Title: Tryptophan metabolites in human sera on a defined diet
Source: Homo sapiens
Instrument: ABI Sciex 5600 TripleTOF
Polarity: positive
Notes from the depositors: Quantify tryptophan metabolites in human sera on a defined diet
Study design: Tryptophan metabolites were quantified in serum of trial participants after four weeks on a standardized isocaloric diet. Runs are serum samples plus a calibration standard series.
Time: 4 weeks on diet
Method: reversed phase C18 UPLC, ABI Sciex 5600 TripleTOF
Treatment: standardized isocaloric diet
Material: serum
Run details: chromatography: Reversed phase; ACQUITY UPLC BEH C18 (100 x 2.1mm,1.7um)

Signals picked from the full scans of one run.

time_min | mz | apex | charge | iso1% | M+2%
9.24 | 169.103 | 1.7e2 | - | - | -
9.24 | 94.973 | 1.7e2 | - | - | -
9.24 | 102.963 | 1.6e2 | - | - | -
9.24 | 145.968 | 1.5e2 | - | - | -
9.24 | 251.189 | 1.5e2 | - | - | -
9.24 | 85.947 | 1.3e2 | - | - | -
9.24 | 110.018 | 1.3e2 | - | - | -
9.24 | 138.992 | 1.2e2 | - | - | -
9.24 | 219.126 | 1.2e2 | - | - | -
9.24 | 292.135 | 1.2e2 | - | - | -
9.24 | 381.323 | 1.1e2 | - | - | -
9.24 | 393.343 | 1.0e2 | - | - | -
9.24 | 138.069 | 1.0e2 | - | - | -
9.24 | 104.079 | 7.1e1 | - | - | -
9.24 | 133.943 | 6.7e1 | - | - | -
9.24 | 131.130 | 5.3e1 | - | - | -
9.28 | 339.306 | 1.4e2 | - | - | -
9.28 | 149.106 | 1.2e2 | - | - | -
9.28 | 85.001 | 7.4e1 | - | - | -
9.28 | 115.950 | 6.8e1 | - | - | -
9.32 | 239.153 | 1.3e2 | - | - | -
9.32 | 196.933 | 8.4e1 | - | - | -
9.32 | 90.954 | 6.7e1 | - | - | -
9.35 | 255.185 | 4.6e2 | - | - | -
9.35 | 149.147 | 2.5e2 | - | - | -
9.35 | 300.178 | 2.1e2 | - | - | -
9.35 | 159.130 | 8.3e1 | - | - | -
9.35 | 102.099 | 7.3e1 | - | - | -
9.35 | 152.082 | 7.0e1 | - | - | -
9.35 | 149.074 | 6.9e1 | - | - | -
9.35 | 138.000 | 5.8e1 | - | - | -
9.35 | 154.982 | 4.4e1 | - | - | -
9.39 | 100.965 | 3.3e2 | - | - | -
9.39 | 132.974 | 1.7e2 | - | - | -
9.39 | 178.140 | 1.5e2 | - | - | -
9.43 | 315.215 | 6.2e2 | - | - | -
9.43 | 391.330 | 4.0e2 | - | - | -
9.43 | 126.975 | 3.6e2 | - | - | -
9.43 | 297.252 | 3.1e2 | - | - | -
9.43 | 221.138 | 1.8e2 | - | - | -
9.43 | 213.136 | 1.3e2 | - | - | -
9.43 | 165.107 | 1.2e2 | - | - | -
9.43 | 367.344 | 9.8e1 | - | - | -
9.43 | 271.147 | 6.1e1 | - | - | -
9.47 | 140.082 | 2.3e2 | - | - | -
9.47 | 309.198 | 2.2e2 | - | - | -
9.47 | 265.172 | 1.8e2 | - | - | -
9.47 | 261.158 | 1.6e2 | - | - | -
9.47 | 179.162 | 1.5e2 | - | - | -
9.47 | 161.028 | 1.2e2 | - | - | -
9.47 | 403.140 | 1.2e2 | - | - | -
9.47 | 167.089 | 1.1e2 | - | - | -
9.47 | 163.092 | 1.1e2 | - | - | -
9.47 | 485.390 | 9.9e1 | - | - | -
9.47 | 253.132 | 8.8e1 | - | - | -
9.47 | 101.949 | 8.7e1 | - | - | -
9.47 | 197.934 | 8.6e1 | - | - | -
9.47 | 133.114 | 8.3e1 | - | - | -
9.47 | 91.512 | 8.2e1 | - | - | -
9.47 | 158.131 | 7.3e1 | - | - | -
9.47 | 200.093 | 6.9e1 | - | - | -
9.51 | 235.157 | 2.4e2 | - | - | -
9.51 | 274.121 | 1.6e2 | - | - | -
9.51 | 187.079 | 1.5e2 | - | - | -
9.51 | 195.139 | 1.5e2 | - | - | -
9.51 | 226.203 | 1.4e2 | - | - | -
9.51 | 291.192 | 1.3e2 | - | - | -
9.51 | 312.288 | 1.3e2 | - | - | -
9.51 | 221.177 | 1.1e2 | - | - | -
9.51 | 383.341 | 1.1e2 | - | - | -
9.51 | 255.150 | 1.0e2 | - | - | -
9.51 | 186.240 | 6.9e1 | - | - | -
9.55 | 294.278 | 6.9e2 | 1 | 29 | -
9.55 | 234.171 | 6.7e2 | - | - | -
9.55 | 250.170 | 6.6e2 | - | - | -
9.55 | 214.203 | 4.7e2 | - | - | -
9.55 | 197.175 | 3.2e2 | - | - | -
9.55 | 369.232 | 2.9e2 | - | - | -
9.55 | 195.158 | 2.8e2 | - | - | -
9.55 | 373.231 | 2.8e2 | - | - | -
9.55 | 270.237 | 2.5e2 | - | - | -
9.55 | 172.150 | 1.9e2 | - | - | -
9.55 | 177.147 | 1.3e2 | - | - | -
9.55 | 392.335 | 1.3e2 | - | - | -
9.55 | 210.136 | 1.2e2 | - | - | -
9.55 | 323.184 | 1.1e2 | - | - | -
9.55 | 258.915 | 1.0e2 | - | - | -
9.55 | 311.179 | 8.9e1 | - | - | -
9.55 | 207.195 | 6.9e1 | - | - | -
9.55 | 243.155 | 6.8e1 | - | - | -
9.55 | 178.144 | 6.0e1 | - | - | -
9.58 | 283.222 | 5.5e2 | - | - | -
9.58 | 232.162 | 5.4e2 | - | - | -
9.58 | 303.177 | 9.4e1 | - | - | -
9.62 | 253.170 | 5.0e2 | - | - | -
9.62 | 199.190 | 3.2e2 | - | - | -
9.62 | 97.975 | 2.0e2 | - | - | -
9.62 | 367.214 | 1.8e2 | - | - | -
9.62 | 209.101 | 1.5e2 | - | - | -
9.62 | 208.157 | 1.4e2 | - | - | -
